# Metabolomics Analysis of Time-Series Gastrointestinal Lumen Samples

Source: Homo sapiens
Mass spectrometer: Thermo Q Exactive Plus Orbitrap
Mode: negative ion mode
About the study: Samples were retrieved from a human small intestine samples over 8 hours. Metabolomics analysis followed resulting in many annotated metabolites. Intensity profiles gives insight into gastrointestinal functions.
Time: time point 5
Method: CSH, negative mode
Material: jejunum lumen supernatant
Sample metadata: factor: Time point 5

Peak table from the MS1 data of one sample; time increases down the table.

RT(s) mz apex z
78 220.019 1.2e5 -
78 312.897 9.0e4 -
78 305.022 8.4e4 -
78 116.971 2.0e5 -
78 287.910 1.1e5 -
79 246.980 1.3e5 -
79 127.000 3.1e5 -
79 452.277 1.5e5 -
79 358.944 1.1e5 -
79 299.005 1.0e5 -
79 226.090 8.4e4 -
80 135.034 1.8e5 -
81 137.026 2.7e5 -
81 418.911 9.2e4 -
82 212.127 8.7e5 -
82 383.219 3.3e5 -
82 212.926 2.8e5 -
82 212.051 2.5e5 -
82 381.203 4.1e5 -
82 473.165 3.5e5 -
82 139.005 2.8e5 -
82 199.169 1.0e5 -
83 551.297 3.5e5 1
83 397.203 3.4e5 -
83 313.216 2.4e5 -
83 475.181 2.4e5 1
83 135.034 1.9e5 -
83 319.226 1.8e5 -
83 599.318 7.1e5 1
83 575.341 4.1e5 1
83 399.199 2.0e5 -
83 156.996 1.8e5 -
83 631.474 1.5e5 -
83 214.064 1.4e5 -
83 515.320 7.2e4 -
84 713.394 1.5e5 -
84 213.019 1.4e5 -
84 796.546 1.3e5 -
84 481.280 7.4e4 -
84 293.174 4.9e5 -
84 622.331 3.1e5 -
85 636.347 8.4e5 1
85 205.158 6.1e5 -
85 530.299 5.0e5 1
85 166.031 2.1e5 -
85 212.100 2.0e5 -
85 739.409 1.8e5 -
85 332.269 1.5e5 -
85 298.129 1.4e5 -
85 505.374 7.1e4 -
85 138.589 5.9e5 -
85 556.324 4.6e5 1
85 138.837 3.3e5 -
85 211.225 2.5e5 -
85 344.279 2.0e5 -
85 239.200 1.7e5 -
85 554.106 4.8e5 1
85 377.271 3.9e5 -
85 1035.658 3.1e5 -
85 135.034 2.1e5 -
85 1546.007 1.8e5 -
86 187.096 3.3e5 -
86 212.055 3.5e5 -
87 462.266 6.5e5 -
87 343.225 4.8e5 -
87 278.492 3.6e5 -
87 275.949 3.4e5 -
87 141.018 1.1e5 -
88 323.221 5.5e5 -
88 395.245 4.4e5 -
88 313.193 4.1e5 -
88 478.292 3.7e5 -
88 358.150 3.0e5 -
88 361.198 1.7e5 -
88 576.349 1.2e5 -
88 435.205 3.2e5 -
89 341.228 3.1e5 -
89 141.000 8.2e5 -
89 441.221 5.1e5 -
89 335.175 5.3e5 -
89 421.202 3.8e5 -
90 176.948 5.0e5 -
90 575.341 3.9e5 -
91 551.297 2.3e5 -
91 288.908 2.0e5 -
91 171.101 4.0e5 -
91 292.890 2.2e5 -
91 211.226 2.0e5 -
91 292.944 1.5e5 -
91 396.929 1.2e5 -
92 137.026 3.8e5 -
92 311.167 1.8e5 -
92 254.960 1.8e5 -
92 310.901 1.6e5 -
92 116.971 1.4e5 -
92 141.981 1.2e5 -
92 116.933 1.1e5 -
92 212.014 7.9e5 -
92 286.910 4.2e5 -
92 202.944 4.0e5 -
92 155.945 2.9e5 -
92 226.995 2.1e5 -
92 262.020 1.8e5 -
92 353.086 1.5e5 -
92 140.981 9.9e4 -
92 209.933 9.6e4 -
93 200.948 1.2e5 -
93 201.948 1.1e5 -
93 393.283 9.1e4 -
93 607.383 3.3e5 -
93 139.005 3.0e5 -
93 487.181 2.4e5 -
93 215.031 2.0e5 -
93 217.047 1.9e5 -
93 159.974 1.2e5 -
93 664.342 1.1e5 -
93 238.869 1.0e5 -
93 299.005 7.7e4 -
93 142.977 3.9e5 -
93 184.042 3.8e5 -
93 739.409 1.8e5 -
93 135.028 1.5e5 -
93 417.240 1.5e5 -
93 213.133 1.4e5 -
93 201.024 9.1e4 -
94 409.203 6.8e5 1
94 331.266 6.4e5 1
94 506.322 5.0e5 -
94 265.216 3.3e5 -
94 556.315 3.0e5 -
94 395.218 2.7e5 -
94 166.031 2.3e5 -
94 582.339 2.0e5 -
94 511.302 2.0e5 -
94 157.085 1.9e5 -
94 145.090 1.8e5 -
94 648.347 1.8e5 -
94 645.490 1.3e5 -
94 517.253 1.3e5 -
94 663.366 1.2e5 -
94 226.089 9.3e4 -
94 145.093 8.0e4 -
94 172.952 6.8e4 -
94 137.026 3.6e5 -
95 563.344 1.6e5 -
95 363.208 7.0e5 1
95 501.196 5.6e5 1
95 662.362 3.6e5 -
95 439.271 3.3e5 -
95 212.050 2.5e5 -
95 212.100 2.2e5 -
95 281.247 1.7e5 -
95 144.973 1.7e5 -
95 512.281 1.5e5 -
95 212.133 8.2e5 -
95 423.219 5.1e5 1
95 135.034 2.6e5 -
95 659.505 1.6e5 1
95 242.984 1.2e5 -
95 471.218 6.9e4 -
96 409.234 6.1e5 1
96 236.970 6.9e4 -
97 425.215 6.2e5 1
97 679.491 3.7e5 -
97 283.242 3.6e5 -
97 560.295 1.8e5 -
97 325.183 1.8e5 -
97 417.261 2.9e5 -
97 479.276 1.8e5 -
97 116.024 1.4e5 -
97 298.129 1.2e5 -
97 385.190 7.4e4 -
97 394.258 2.6e5 -
97 254.960 2.3e5 -
97 141.012 7.8e4 -
97 396.259 7.1e4 -
98 139.005 3.9e5 -
98 148.111 1.5e5 -
98 223.019 1.4e5 -
98 336.908 1.4e5 -
98 299.005 1.2e5 -
98 279.231 1.2e5 -
98 393.294 7.6e4 -
98 212.096 2.6e5 -
98 259.205 1.5e5 -
98 396.929 1.4e5 -
98 475.232 1.3e5 -
99 204.969 9.0e4 -
100 171.137 1.4e5 -
100 409.203 4.5e5 1
100 395.218 1.8e5 -
100 483.297 1.6e5 -
100 487.180 1.5e5 -
100 501.260 1.4e5 -
100 213.136 1.3e5 -
100 418.911 1.1e5 -
100 435.273 1.1e5 -
100 197.047 9.3e4 -
100 568.359 6.6e5 -
100 210.930 5.3e5 -
